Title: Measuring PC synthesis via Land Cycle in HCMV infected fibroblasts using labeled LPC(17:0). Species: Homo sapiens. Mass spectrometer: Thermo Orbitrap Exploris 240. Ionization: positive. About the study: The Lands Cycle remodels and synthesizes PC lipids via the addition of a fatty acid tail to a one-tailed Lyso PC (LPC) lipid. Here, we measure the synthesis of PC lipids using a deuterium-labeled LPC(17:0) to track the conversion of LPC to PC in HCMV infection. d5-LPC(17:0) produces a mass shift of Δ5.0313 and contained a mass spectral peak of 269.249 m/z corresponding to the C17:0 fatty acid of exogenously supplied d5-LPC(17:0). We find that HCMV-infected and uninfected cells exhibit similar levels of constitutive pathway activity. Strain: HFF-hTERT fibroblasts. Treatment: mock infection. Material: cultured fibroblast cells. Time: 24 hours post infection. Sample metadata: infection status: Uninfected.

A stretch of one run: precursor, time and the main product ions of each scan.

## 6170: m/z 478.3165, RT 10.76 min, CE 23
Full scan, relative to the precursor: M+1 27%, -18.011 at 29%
strong (>30%): 440.9455 274.5833 183.8666 179.5237 98.5071 97.1444 61.4850

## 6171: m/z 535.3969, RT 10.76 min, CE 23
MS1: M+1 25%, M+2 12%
strong (>30%): 535.3962
weak (<5%): 503.1079 415.0381 377.2483 299.0613 289.8732 281.0510 183.9503 135.8598

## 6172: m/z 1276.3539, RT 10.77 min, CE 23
strong (>30%): 429.0888 359.0285 356.0707 355.0702 299.0614 239.0948 221.0843
medium (5-30%): 503.1060 430.0891 415.0369 341.0181 300.0635 295.1035 282.0518 281.0509 225.0433 222.0851 149.0453

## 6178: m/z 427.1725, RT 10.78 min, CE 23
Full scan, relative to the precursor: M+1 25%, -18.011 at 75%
strong (>30%): 427.1725
weak (<5%): 234.1072 118.1556 109.0936

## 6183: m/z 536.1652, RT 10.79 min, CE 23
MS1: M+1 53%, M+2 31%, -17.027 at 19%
strong (>30%): 415.0367 299.0616 281.0507
medium (5-30%): 503.1082 306.8244 271.1147 101.1319 99.8593 64.0592

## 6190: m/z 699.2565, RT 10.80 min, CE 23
strong (>30%): 537.4886 509.4549 397.3309 370.1217 221.0847 102.1278
medium (5-30%): 643.5887 510.4594 425.3625 296.1037 295.1031 239.0945 184.1777 180.1341 168.9928 142.0004 113.0122

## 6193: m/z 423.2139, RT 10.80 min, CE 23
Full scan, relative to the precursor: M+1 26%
strong (>30%): 423.2142
weak (<5%): 250.8602 133.0860 89.0596 83.9701 55.9910

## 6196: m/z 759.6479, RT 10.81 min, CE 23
strong (>30%): 759.6475
medium (5-30%): 505.1063 504.1082 503.1068 430.0891 429.0883 416.0373 415.0373 360.0287 359.0278 356.0710 355.0694 300.0616 299.0619 281.0505 184.0733
weak (<5%): 301.0587 239.0948

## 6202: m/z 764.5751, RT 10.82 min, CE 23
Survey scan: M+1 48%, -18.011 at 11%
strong (>30%): 102.1277
medium (5-30%): 745.7599 663.4533 607.3903 365.7794 293.9000 211.8265
weak (<5%): 713.4709 675.5256 399.8784

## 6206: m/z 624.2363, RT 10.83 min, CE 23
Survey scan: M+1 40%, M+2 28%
strong (>30%): 395.8209 369.1232 295.1037 126.9464

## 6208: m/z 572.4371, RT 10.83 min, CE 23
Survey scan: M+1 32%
strong (>30%): 572.4405 555.4087 218.2292 177.1122 148.9681 133.0860 103.9049 89.0598 85.1013
medium (5-30%): 219.9572

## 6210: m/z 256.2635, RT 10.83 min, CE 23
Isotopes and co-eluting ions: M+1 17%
strong (>30%): 256.2632
weak (<5%): 256.1859

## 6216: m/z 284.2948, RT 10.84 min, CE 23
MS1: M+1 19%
strong (>30%): 284.2946

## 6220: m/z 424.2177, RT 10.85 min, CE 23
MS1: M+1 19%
strong (>30%): 424.2175
medium (5-30%): 307.1927 250.9206 81.0699

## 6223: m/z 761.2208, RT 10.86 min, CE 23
strong (>30%): 184.0732
medium (5-30%): 431.0865 430.0890 417.0343 301.0593 300.0630 299.0623
weak (<5%): 505.1054 416.0371 185.0771

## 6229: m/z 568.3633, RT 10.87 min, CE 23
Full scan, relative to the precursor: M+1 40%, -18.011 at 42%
strong (>30%): 483.2742 168.0940 73.9805 65.9847

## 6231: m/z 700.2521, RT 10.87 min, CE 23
strong (>30%): 643.5898 510.4589 492.3480 295.1032 192.9975 102.1278 93.0566 83.9134

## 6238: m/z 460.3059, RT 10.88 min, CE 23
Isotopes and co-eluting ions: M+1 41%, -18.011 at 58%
strong (>30%): 365.4334 141.9812 136.8829 96.0703 73.9121

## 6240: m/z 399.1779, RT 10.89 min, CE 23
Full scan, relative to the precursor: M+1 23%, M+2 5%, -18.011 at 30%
strong (>30%): 399.1777
weak (<5%): 381.3555 380.3531 134.1175 116.1069

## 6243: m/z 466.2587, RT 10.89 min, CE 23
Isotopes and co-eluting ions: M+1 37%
strong (>30%): 354.2584 348.6778 182.9989 154.0871 112.1469 70.9848 56.9700

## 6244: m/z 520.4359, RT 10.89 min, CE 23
strong (>30%): 470.1277 148.8188 142.9655 90.8914

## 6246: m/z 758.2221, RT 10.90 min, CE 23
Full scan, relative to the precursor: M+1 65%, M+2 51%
strong (>30%): 503.1074 429.0887 415.0368 359.0287 355.0699 299.0618 281.0511
medium (5-30%): 758.2212 341.0183 295.1037 239.0952 225.0436 221.0845 184.0734 167.0550 149.0447

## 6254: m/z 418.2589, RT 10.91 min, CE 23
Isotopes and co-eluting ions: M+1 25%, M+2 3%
strong (>30%): 261.8987 210.1013 162.0163 53.9051

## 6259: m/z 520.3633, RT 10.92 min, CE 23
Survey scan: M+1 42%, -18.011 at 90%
strong (>30%): 453.3210 317.9057 317.8824 253.2587 207.9825 177.8307 151.8885 147.9541 112.0763 95.0480 94.0284 63.9897

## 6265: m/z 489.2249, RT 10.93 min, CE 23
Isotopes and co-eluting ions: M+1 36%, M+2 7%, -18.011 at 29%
strong (>30%): 489.2252
weak (<5%): 433.2506 410.1876 377.1888 190.9849 166.0537 123.0958 81.9267 55.8930

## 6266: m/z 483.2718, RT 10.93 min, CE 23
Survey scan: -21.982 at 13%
strong (>30%): 467.3589 452.2249 399.1775 355.3135 145.9084 133.0858 107.9668 104.9068 89.0596 55.9093

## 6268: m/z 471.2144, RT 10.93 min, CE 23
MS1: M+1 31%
strong (>30%): 471.2144
weak (<5%): 343.5475 323.0392 233.4047 148.4918 109.5931 103.2841 94.0917 61.7969 57.1779 50.3776

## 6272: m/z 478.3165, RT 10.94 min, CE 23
strong (>30%): 465.6311 361.4221 216.5389 187.3999 150.8512 134.9163 98.6183 94.2822 84.6795 69.5075 60.7792

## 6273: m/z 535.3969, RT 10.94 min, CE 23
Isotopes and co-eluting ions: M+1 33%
strong (>30%): 535.3964
medium (5-30%): 299.0615
weak (<5%): 415.0372 281.0514 265.7278 186.1588 161.1231 78.9649

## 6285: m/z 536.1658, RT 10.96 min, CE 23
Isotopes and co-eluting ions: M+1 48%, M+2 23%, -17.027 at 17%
strong (>30%): 503.1088 415.0356 299.0616 281.0507
medium (5-30%): 438.1754 421.0076 300.1247 204.8318 150.9811 144.9462 132.0710 58.0363
